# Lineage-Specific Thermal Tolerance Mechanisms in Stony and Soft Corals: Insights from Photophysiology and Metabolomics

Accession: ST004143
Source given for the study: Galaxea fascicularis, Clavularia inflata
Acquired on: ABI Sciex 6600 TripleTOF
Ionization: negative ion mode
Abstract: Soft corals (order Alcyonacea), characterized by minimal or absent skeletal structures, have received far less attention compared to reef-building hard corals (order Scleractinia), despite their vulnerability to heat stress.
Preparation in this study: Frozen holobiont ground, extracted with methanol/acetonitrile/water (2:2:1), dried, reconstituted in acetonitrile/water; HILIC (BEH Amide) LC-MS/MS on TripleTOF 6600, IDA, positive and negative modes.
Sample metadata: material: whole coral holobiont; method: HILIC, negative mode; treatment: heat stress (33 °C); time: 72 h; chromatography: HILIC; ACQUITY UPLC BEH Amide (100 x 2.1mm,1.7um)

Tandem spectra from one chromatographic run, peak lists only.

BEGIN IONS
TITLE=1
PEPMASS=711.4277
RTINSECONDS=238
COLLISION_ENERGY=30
427.2757 58
709.1978 100
END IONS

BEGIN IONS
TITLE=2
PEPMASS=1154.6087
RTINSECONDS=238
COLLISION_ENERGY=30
1154.5388 2
1154.6229 100
END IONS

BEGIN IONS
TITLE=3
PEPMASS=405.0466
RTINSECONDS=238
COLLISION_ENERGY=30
41.0052 30
99.0105 62
111.0073 33
112.9921 100
142.9970 19
173.0108 41
END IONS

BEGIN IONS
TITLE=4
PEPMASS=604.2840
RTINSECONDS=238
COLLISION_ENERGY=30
78.9602 8
152.9963 42
153.0030 7
517.2402 18
517.2645 100
517.2863 7
604.2919 79
END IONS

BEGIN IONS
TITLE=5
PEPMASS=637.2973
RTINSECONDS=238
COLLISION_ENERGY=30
61.9887 19
588.3094 13
593.2637 100
END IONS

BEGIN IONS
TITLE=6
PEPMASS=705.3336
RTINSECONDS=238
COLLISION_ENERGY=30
111.0405 2
307.1870 90
397.1364 26
415.1460 100
705.3267 18
END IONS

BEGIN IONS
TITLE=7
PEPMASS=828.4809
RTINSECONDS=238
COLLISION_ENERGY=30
61.9901 1
828.4829 100
END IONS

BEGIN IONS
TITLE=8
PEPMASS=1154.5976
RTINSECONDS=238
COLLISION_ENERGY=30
1154.5745 33
1154.6146 100
1154.6627 44
END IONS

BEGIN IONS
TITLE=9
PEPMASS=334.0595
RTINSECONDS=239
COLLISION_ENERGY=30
150.0305 27
165.0540 23
194.0851 15
209.0385 12
209.0458 15
232.9912 6
233.9346 16
245.0221 7
260.0226 100
261.0060 32
275.0345 3
END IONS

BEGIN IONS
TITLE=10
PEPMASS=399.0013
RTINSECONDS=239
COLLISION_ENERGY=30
59.0148 36
159.0141 62
214.9722 7
217.0038 100
272.8953 23
272.9069 15
272.9632 46
298.9946 57
317.0142 42
338.9873 9
END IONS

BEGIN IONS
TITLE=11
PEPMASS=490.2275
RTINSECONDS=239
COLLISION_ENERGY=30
59.0132 100
71.0181 37
460.2270 93
END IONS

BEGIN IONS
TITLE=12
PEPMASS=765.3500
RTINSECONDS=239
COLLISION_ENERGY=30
59.0180 4
119.0374 7
289.1823 7
307.1907 65
397.1337 49
415.1431 93
705.3221 100
705.3659 11
END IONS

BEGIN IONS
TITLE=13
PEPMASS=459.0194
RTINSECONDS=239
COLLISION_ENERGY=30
301.0144 34
317.0029 70
396.9718 20
414.9703 100
END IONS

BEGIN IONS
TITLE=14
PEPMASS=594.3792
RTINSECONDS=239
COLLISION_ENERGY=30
113.0280 10
145.0511 56
145.0596 33
466.3351 40
535.3025 100
594.3879 60
END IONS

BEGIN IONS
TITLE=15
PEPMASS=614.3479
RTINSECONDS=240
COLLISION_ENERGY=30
584.3483 14
614.3491 100
END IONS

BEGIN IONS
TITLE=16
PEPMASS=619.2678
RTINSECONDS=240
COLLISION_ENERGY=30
152.9978 26
557.2589 100
589.2450 17
END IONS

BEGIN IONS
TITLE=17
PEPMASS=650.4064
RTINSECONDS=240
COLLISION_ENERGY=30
169.0457 20
255.2385 15
466.3313 100
521.3190 35
591.3265 53
650.4153 79
END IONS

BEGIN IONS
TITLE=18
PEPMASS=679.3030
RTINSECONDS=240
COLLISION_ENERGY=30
61.9895 5
152.0376 8
470.1602 37
502.2986 19
619.2587 21
661.2825 33
679.3051 100
END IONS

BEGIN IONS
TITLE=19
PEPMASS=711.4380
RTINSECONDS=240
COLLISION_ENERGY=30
427.2671 2
711.4404 100
END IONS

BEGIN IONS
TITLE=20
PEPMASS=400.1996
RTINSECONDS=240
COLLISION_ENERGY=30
59.0140 37
69.0340 56
131.0847 22
159.0172 97
299.9842 100
308.0733 34
END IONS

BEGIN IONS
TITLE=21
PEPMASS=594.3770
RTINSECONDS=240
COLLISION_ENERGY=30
61.9895 2
69.0318 3
113.0218 6
145.0505 77
377.2541 44
466.3264 47
520.3806 4
535.3082 68
535.3363 4
594.3704 100
END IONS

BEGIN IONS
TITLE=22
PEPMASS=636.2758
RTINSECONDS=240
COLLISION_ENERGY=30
61.9900 7
152.9932 100
405.1313 18
419.1270 46
419.1615 18
END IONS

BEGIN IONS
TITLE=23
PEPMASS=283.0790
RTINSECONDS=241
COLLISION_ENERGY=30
59.0142 9
61.9888 100
157.0345 2
201.0255 3
END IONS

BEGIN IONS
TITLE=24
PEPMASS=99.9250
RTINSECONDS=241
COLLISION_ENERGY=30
42.0001 100
END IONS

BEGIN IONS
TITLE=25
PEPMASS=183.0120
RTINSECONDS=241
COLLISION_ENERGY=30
41.9983 100
61.9912 11
68.9986 7
69.0099 16
95.0107 10
97.0056 32
100.9757 8
109.0182 29
112.9868 11
123.0079 3
137.0124 28
END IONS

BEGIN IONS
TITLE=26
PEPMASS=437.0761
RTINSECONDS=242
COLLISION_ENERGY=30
59.0170 27
83.0164 5
99.0084 100
112.9872 45
145.0109 48
152.9998 65
173.0061 20
234.0486 38
354.9525 47
376.9365 29
400.9593 20
END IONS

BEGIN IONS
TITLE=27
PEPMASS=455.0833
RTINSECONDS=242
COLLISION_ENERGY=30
59.0148 19
61.9896 5
99.0067 9
112.9879 50
145.0188 45
155.0066 16
168.0621 8
203.0244 54
231.0301 100
249.0409 40
END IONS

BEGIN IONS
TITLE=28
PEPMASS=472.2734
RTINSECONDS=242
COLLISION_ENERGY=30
186.1220 23
428.2403 54
428.2598 100
END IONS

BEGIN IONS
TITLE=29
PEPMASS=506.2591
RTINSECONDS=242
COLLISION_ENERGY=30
180.0686 100
195.0699 62
359.1367 28
376.1460 87
END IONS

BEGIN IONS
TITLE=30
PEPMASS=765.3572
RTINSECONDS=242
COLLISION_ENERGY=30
289.1719 28
307.1965 43
397.1245 13
415.1420 100
705.3260 35
705.3491 52
END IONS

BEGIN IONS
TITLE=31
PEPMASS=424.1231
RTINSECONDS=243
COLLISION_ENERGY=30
43.0018 2
59.0137 5
61.9887 2
64.9528 3
102.0005 18
128.0119 8
145.0439 3
146.0831 25
218.0334 4
230.0383 4
231.0319 3
243.1390 4
275.1075 100
309.0916 63
END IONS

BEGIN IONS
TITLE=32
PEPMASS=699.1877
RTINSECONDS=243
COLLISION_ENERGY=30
491.1742 4
492.1794 100
493.1849 15
519.1743 27
535.1700 27
551.1852 56
579.1506 56
580.1527 59
655.3942 5
END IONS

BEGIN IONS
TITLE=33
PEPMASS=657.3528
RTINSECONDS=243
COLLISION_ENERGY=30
61.9893 100
141.0178 2
240.0081 9
240.8066 3
241.0778 5
242.8913 3
243.0810 3
244.7587 5
310.1732 7
530.9645 7
579.2781 7
594.3607 36
594.3917 14
657.3497 45
END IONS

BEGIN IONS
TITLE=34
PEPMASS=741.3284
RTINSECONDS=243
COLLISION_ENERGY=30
207.0926 3
235.1070 1
426.1845 2
650.3135 2
651.2997 2
668.3212 100
741.3297 8
END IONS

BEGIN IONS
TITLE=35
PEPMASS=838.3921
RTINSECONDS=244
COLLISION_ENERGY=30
793.3433 3
794.3717 12
838.4028 100
END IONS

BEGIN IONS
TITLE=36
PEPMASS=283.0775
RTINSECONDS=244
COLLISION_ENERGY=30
61.9891 100
END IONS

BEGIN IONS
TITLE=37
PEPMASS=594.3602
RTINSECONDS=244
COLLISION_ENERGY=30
168.0666 3
182.0816 7
222.1648 6
313.1882 7
314.2234 5
354.2349 5
384.2223 4
411.2256 4
411.2631 3
411.2795 20
426.2687 17
550.3797 6
594.3637 100
END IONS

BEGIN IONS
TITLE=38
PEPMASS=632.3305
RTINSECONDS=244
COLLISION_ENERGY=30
594.3669 100
596.3468 42
END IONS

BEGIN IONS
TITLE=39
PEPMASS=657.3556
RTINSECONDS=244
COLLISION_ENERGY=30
61.9891 100
594.3489 68
594.3760 40
END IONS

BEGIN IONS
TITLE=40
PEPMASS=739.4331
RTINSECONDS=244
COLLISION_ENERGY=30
739.4316 100
739.4673 16
END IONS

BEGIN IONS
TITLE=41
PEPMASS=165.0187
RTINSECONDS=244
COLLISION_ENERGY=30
59.0144 33
77.0400 100
END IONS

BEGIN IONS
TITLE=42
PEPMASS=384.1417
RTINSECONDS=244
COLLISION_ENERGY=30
78.9653 100
97.0638 74
179.0090 100
END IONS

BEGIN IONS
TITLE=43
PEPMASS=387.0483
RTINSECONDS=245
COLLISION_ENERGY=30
59.0112 27
61.9886 100
186.9834 32
223.0106 9
343.1977 43
END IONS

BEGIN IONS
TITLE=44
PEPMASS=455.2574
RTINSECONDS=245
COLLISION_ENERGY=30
180.0996 13
438.2384 21
455.2641 100
END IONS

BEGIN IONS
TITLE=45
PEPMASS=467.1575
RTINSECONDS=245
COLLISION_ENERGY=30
59.0223 3
138.0583 23
150.0586 5
168.0668 100
200.0550 6
202.0556 21
END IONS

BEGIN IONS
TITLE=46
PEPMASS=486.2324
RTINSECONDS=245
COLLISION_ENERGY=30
61.9884 1
265.1459 100
END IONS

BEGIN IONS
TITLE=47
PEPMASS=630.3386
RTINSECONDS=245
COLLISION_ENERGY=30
411.2729 9
426.2810 4
594.3390 3
594.3600 100
604.2892 6
END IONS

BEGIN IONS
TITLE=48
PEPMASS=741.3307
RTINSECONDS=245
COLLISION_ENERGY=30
207.0940 2
631.3706 4
668.3183 100
END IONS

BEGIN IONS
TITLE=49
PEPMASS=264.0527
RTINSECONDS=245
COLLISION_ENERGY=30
61.9891 100
81.0256 21
110.0638 18
120.0459 70
122.0624 38
138.0592 88
168.0667 15
END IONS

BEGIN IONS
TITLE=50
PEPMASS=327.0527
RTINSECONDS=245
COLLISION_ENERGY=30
61.9879 100
265.1461 19
END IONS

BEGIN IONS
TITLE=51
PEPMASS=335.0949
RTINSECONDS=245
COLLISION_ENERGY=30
95.9535 9
175.0500 35
185.0390 48
210.0502 19
233.0559 100
233.0632 13
260.0161 14
261.0388 56
END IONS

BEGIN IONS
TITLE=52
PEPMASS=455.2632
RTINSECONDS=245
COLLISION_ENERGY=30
114.0514 9
209.1020 37
324.2032 23
455.2606 100
END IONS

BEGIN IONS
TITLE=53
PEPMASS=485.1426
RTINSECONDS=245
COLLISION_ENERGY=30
138.0519 11
153.0039 19
168.0639 100
202.0492 36
202.0561 8
246.0449 12
END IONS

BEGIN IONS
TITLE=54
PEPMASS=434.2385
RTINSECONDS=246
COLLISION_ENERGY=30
59.0136 15
61.9897 20
131.0832 41
146.0623 13
173.1050 66
200.1723 18
242.1186 36
330.2210 24
371.1937 18
373.2288 22
374.2076 17
392.2157 76
397.9781 18
434.2395 100
END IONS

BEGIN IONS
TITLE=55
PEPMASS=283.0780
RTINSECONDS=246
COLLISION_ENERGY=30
61.9890 100
END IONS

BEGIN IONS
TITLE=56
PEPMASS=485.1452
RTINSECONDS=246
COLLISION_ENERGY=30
138.0581 53
154.0645 10
168.0659 100
202.0524 62
300.0342 14
449.1588 25
467.2168 26
END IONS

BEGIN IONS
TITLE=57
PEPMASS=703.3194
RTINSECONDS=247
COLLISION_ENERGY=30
116.9727 31
179.0531 57
193.0855 20
305.1825 100
415.1306 87
END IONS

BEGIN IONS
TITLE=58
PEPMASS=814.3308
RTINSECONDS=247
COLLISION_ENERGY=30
106.9850 3
116.9734 1
479.9341 8
480.5815 6
483.6890 4
711.2888 40
711.3319 21
723.3014 43
741.3228 100
741.3553 8
814.3254 29
END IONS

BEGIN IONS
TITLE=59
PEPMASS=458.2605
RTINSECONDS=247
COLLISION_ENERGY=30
130.0609 16
300.1812 18
397.2054 70
414.2264 100
END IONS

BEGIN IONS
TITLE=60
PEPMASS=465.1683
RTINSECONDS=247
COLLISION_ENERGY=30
59.0139 17
96.0469 20
97.0279 30
98.0594 16
138.0578 52
140.0733 100
143.0346 77
152.0740 30
200.0876 34
244.0786 13
421.2185 17
END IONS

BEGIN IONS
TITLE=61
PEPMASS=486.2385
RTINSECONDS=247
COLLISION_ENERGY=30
264.3091 1
265.1465 100
265.1761 3
298.0201 1
END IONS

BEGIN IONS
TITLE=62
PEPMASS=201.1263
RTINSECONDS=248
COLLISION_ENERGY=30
59.0140 100
END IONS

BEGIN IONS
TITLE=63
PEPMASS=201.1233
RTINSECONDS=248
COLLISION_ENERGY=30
59.0153 100
115.0886 2
130.0929 2
END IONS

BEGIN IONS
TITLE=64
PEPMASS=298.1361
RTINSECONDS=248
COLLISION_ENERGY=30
61.9901 42
97.0341 40
154.0182 100
END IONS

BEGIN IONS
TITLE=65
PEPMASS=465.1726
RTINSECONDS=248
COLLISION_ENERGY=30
59.0156 24
138.0572 21
140.0693 100
143.0329 32
156.0636 22
182.0834 30
200.0927 31
END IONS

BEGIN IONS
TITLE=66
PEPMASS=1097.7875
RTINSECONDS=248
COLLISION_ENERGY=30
1097.7271 5
1097.7935 100
END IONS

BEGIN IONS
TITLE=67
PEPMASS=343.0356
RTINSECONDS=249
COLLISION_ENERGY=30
59.0160 45
157.0349 22
201.0231 100
211.1137 9
216.9068 9
239.1124 12
254.9263 13
283.2620 23
END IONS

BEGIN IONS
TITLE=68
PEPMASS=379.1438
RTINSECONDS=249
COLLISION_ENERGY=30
59.0140 25
61.9874 17
130.0587 8
211.1178 32
221.0096 49
229.1291 72
239.1135 11
258.9538 100
284.1294 62
286.1317 99
286.1637 25
319.0581 26
325.1673 20
343.1653 54
END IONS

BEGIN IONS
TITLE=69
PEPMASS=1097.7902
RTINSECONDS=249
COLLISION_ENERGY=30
1097.8065 100
1097.9554 1
1098.0043 2
END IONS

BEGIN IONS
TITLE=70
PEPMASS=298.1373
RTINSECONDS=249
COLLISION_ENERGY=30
130.0875 100
END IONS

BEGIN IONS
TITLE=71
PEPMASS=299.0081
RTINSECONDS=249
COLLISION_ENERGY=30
59.0151 100
61.9880 17
156.9776 21
172.9629 15
173.0111 76
216.9492 33
217.0065 57
217.0184 24
223.0283 25
254.9062 35
END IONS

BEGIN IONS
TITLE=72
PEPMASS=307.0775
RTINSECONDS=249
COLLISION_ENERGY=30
61.9884 100
75.0114 3
END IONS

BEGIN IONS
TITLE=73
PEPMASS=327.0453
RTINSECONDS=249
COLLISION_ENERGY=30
61.7975 21
61.9883 100
62.1931 7
105.9874 47
265.1397 81
END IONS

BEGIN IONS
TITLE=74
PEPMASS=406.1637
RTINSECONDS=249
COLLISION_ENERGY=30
61.9883 100
END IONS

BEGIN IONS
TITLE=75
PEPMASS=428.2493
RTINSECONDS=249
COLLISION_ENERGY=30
129.1050 6
130.0787 13
214.1626 8
384.2607 100
END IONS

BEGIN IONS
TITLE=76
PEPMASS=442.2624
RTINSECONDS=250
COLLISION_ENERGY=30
59.0133 17
217.0143 33
221.0957 100
398.2849 75
END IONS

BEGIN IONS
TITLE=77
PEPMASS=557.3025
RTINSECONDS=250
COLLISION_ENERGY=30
57.9760 7
314.1838 52
317.0035 21
466.2836 5
484.2815 100
539.3325 27
557.3076 8
END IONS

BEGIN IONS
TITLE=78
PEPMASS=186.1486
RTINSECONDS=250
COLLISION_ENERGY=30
99.0094 100
END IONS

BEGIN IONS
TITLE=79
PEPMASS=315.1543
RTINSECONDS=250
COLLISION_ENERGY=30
59.0173 21
61.9880 19
130.0499 34
166.0879 15
255.2309 100
END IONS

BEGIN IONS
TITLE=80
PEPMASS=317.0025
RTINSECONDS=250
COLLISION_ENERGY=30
59.0139 37
95.9755 12
115.0259 45
131.0047 5
141.0022 5
156.9873 20
159.0158 100
173.0125 16
216.9875 18
217.0087 23
END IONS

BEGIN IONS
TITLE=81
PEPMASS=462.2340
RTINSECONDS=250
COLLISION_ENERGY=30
462.2428 100
END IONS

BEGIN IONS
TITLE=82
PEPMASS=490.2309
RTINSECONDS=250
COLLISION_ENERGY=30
61.9874 1
219.0814 5
243.1482 5
446.2080 100
490.2322 82
END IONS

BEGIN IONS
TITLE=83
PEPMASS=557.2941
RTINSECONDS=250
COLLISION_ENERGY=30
126.0248 9
201.0978 3
296.1715 4
314.1916 75
321.1824 11
321.1953 13
466.2581 18
466.2884 18
474.9768 23
484.2905 100
539.2757 10
END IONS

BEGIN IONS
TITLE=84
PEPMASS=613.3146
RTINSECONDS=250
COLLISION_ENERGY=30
61.9882 5
301.1436 12
569.3035 100
END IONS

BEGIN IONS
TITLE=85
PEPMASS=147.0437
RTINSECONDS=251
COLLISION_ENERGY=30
61.9893 100
END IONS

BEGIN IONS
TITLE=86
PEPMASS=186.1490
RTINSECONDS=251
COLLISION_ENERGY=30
80.0478 100
END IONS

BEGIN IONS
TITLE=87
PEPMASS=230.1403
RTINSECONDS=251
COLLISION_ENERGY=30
87.0463 100
END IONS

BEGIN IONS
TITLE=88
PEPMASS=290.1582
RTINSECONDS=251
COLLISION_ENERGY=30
59.0146 100
87.0452 73
END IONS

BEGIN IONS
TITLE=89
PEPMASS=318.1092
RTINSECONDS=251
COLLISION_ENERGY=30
217.0030 100
END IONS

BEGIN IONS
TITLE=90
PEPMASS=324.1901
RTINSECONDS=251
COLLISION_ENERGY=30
61.9905 100
END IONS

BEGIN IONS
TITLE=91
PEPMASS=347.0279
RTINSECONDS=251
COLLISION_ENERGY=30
61.9896 2
203.0197 17
248.9830 100
END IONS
